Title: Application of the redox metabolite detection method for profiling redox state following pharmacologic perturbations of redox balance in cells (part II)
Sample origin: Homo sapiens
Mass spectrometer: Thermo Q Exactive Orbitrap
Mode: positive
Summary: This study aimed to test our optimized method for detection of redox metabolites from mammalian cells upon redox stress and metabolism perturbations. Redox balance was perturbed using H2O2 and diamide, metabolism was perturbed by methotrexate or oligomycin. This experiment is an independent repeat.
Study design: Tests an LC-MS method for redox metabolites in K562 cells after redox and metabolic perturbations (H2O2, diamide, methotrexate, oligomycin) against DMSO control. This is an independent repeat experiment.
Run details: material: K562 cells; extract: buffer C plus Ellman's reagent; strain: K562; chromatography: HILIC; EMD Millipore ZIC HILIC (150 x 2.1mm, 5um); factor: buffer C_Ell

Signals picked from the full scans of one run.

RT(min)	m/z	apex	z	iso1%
5.35	282.221	8.9e4	-	-
5.35	785.651	8.7e4	-	-
5.35	509.217	8.5e4	-	-
5.35	204.087	8.4e4	-	-
5.35	154.086	8.4e4	-	-
5.35	332.145	8.1e4	-	-
5.35	219.195	7.5e4	-	-
5.35	212.164	7.4e4	-	-
5.35	140.070	7.4e4	-	-
5.35	173.128	6.7e4	-	-
5.35	242.158	6.5e4	-	-
5.35	150.112	6.5e4	-	-
5.35	121.039	6.5e4	-	-
5.35	198.112	6.4e4	-	-
5.35	293.020	6.3e4	-	-
5.35	336.325	5.9e4	-	-
5.35	92.989	5.3e4	-	-
5.38	370.233	7.6e5	1	23
5.38	221.092	4.9e5	-	-
5.38	804.942	4.6e5	1	31
5.38	227.139	3.2e5	-	-
5.38	158.154	2.7e5	-	-
5.38	86.099	2.5e5	-	-
5.38	217.118	2.4e5	-	-
5.38	227.102	1.4e5	-	-
5.38	362.085	1.2e5	-	-
5.38	469.436	1.0e5	-	-
5.38	235.169	9.6e4	-	-
5.38	214.099	8.8e4	-	-
5.38	185.165	8.7e4	-	-
5.38	526.431	8.3e4	-	-
5.38	191.111	7.4e4	-	-
5.38	774.598	7.3e4	-	-
5.38	810.597	6.9e4	-	-
5.38	84.619	5.6e4	-	-
5.38	265.179	5.2e4	-	-
5.42	132.143	1.9e5	-	-
5.42	138.116	1.5e5	-	-
5.42	193.133	1.0e5	-	-
5.42	235.080	9.8e4	-	-
5.42	748.613	8.1e4	-	-
5.42	567.084	7.4e4	-	-
5.42	826.924	7.1e4	-	-
5.45	210.196	1.7e5	-	-
5.45	121.072	1.5e5	-	-
5.45	151.096	1.5e5	-	-
5.45	166.053	1.4e5	-	-
5.45	772.969	1.1e5	-	-
5.45	820.915	8.3e4	-	-
5.45	79.021	7.9e4	-	-
5.45	242.077	7.5e4	-	-
5.45	144.138	7.5e4	-	-
5.45	234.185	7.1e4	-	-
5.49	189.087	1.2e5	-	-
5.49	204.087	1.1e5	-	-
5.49	707.540	1.0e5	-	-
5.49	227.086	9.6e4	-	-
5.49	204.106	9.3e4	-	-
5.49	125.036	8.2e4	-	-
5.49	344.227	7.3e4	-	-
5.49	859.897	5.7e4	-	-
5.49	139.112	5.0e4	-	-
5.53	173.092	7.8e5	-	-
5.53	428.275	2.0e5	-	-
5.53	320.133	9.9e4	-	-
5.53	383.399	9.1e4	-	-
5.53	460.269	7.8e4	-	-
5.53	89.060	5.2e4	-	-
5.56	284.196	8.9e5	1	19
5.56	339.263	8.4e5	-	-
5.56	204.115	8.1e5	-	-
5.56	204.113	7.7e5	-	-
5.56	155.081	5.3e5	-	-
5.56	266.088	4.3e5	-	-
5.56	85.028	3.4e5	-	-
5.56	76.076	3.0e5	-	-
5.56	431.383	2.3e5	-	-
5.56	442.037	1.3e5	-	-
5.56	464.373	1.1e5	-	-
5.56	216.098	1.1e5	-	-
5.56	231.097	6.6e4	-	-
5.56	174.112	6.0e4	-	-
5.56	193.143	5.6e4	-	-
5.56	111.092	4.9e4	-	-
5.60	202.119	3.5e5	-	-
5.60	399.250	1.0e5	-	-
5.60	102.091	7.5e4	-	-
5.60	304.248	6.9e4	-	-
5.60	367.005	6.8e4	-	-
5.60	383.217	6.2e4	-	-
5.60	261.242	5.5e4	-	-
5.60	476.394	5.1e4	-	-
5.63	204.200	1.3e5	-	-
5.63	358.233	1.3e5	-	-
5.63	100.112	1.3e5	-	-
5.63	142.086	9.0e4	-	-
5.63	234.185	7.4e4	-	-
5.63	200.184	5.3e4	-	-
5.63	265.179	5.0e4	-	-
5.67	145.049	5.4e5	-	-
5.67	116.070	5.1e5	-	-
5.67	84.044	2.1e5	-	-
5.67	115.123	1.4e5	-	-
5.67	620.435	1.1e5	-	-
5.67	74.098	7.8e4	-	-
5.67	90.091	6.9e4	-	-
5.67	364.136	5.5e4	-	-
5.67	152.071	5.2e4	-	-
5.70	132.096	3.9e5	-	-
5.70	300.120	3.5e5	-	-
5.70	408.970	3.0e5	-	-
5.70	160.097	2.9e5	-	-
5.70	199.169	1.2e5	-	-
5.70	184.058	1.2e5	-	-
5.70	251.185	1.1e5	-	-
5.70	174.128	9.6e4	-	-
5.70	168.090	9.0e4	-	-
5.74	194.084	5.3e5	-	-
5.74	284.098	4.8e5	-	-
5.74	425.300	2.8e5	-	-
5.74	132.142	2.3e5	-	-
5.74	421.335	1.6e5	-	-
5.74	177.058	1.6e5	-	-
5.74	212.091	1.6e5	-	-
5.74	193.154	1.3e5	-	-
5.74	746.568	1.3e5	-	-
5.74	350.182	1.3e5	-	-
5.74	772.619	1.2e5	-	-
5.74	294.054	1.2e5	-	-
5.74	106.086	1.1e5	-	-
5.74	784.581	9.9e4	-	-
5.74	826.923	9.6e4	-	-
5.74	325.143	9.6e4	-	-
5.74	184.073	8.7e4	-	-
5.74	163.076	8.5e4	-	-
5.74	300.201	8.4e4	-	-
5.74	84.081	8.4e4	-	-
5.74	214.099	7.7e4	-	-
5.74	456.917	7.5e4	-	-
5.74	212.143	6.2e4	-	-
5.74	171.076	6.1e4	-	-
5.78	370.233	7.7e5	1	20
5.78	92.110	7.3e5	-	-
5.78	132.107	6.8e5	-	-
5.78	134.106	4.8e5	-	-
5.78	133.099	4.7e5	-	-
5.78	228.097	4.0e5	-	-
5.78	195.123	3.9e5	-	-
5.78	228.195	2.8e5	-	-
5.78	132.061	2.2e5	-	-
5.78	137.046	2.1e5	-	-
5.78	134.108	2.1e5	-	-
5.78	128.065	1.9e5	-	-
5.78	594.019	1.5e5	-	-
5.78	432.237	1.5e5	-	-
5.78	416.260	1.4e5	-	-
5.78	312.111	1.4e5	-	-
5.78	560.470	1.2e5	-	-
5.78	144.022	1.2e5	-	-
5.78	664.461	1.2e5	-	-
5.78	710.198	1.2e5	-	-
5.78	115.075	1.1e5	-	-
5.78	554.334	1.1e5	-	-
5.78	514.312	1.1e5	-	-
5.78	203.081	1.1e5	-	-
5.78	337.111	1.1e5	-	-
5.78	808.582	1.1e5	-	-
5.78	86.075	9.5e4	-	-
5.78	763.594	9.5e4	-	-
5.78	774.598	9.3e4	-	-
5.78	444.331	9.2e4	-	-
5.78	209.153	8.0e4	-	-
5.78	358.198	8.0e4	-	-
5.78	399.346	7.5e4	-	-
5.78	111.091	7.1e4	-	-
5.78	410.184	5.6e4	-	-
5.81	132.098	9.7e5	-	-
5.81	132.097	8.4e5	-	-
5.81	858.895	2.7e5	-	-
5.81	87.093	2.3e5	-	-
5.81	759.570	2.2e5	-	-
5.81	176.139	2.1e5	-	-
5.81	237.196	1.8e5	-	-
5.81	269.124	1.7e5	-	-
5.81	118.101	1.6e5	-	-
5.81	342.169	1.5e5	-	-
5.81	610.182	1.2e5	-	-
5.81	321.201	1.2e5	-	-
5.81	203.183	1.2e5	-	-
5.81	329.141	1.2e5	-	-
5.81	138.116	1.2e5	-	-
5.81	462.146	1.1e5	-	-
5.81	193.133	9.5e4	-	-
5.81	167.154	8.6e4	-	-
5.81	436.341	8.3e4	-	-
5.81	330.008	8.3e4	-	-
5.81	560.045	7.7e4	-	-
5.81	469.436	7.7e4	-	-
5.85	118.081	9.6e5	-	-
5.85	118.080	5.3e5	-	-
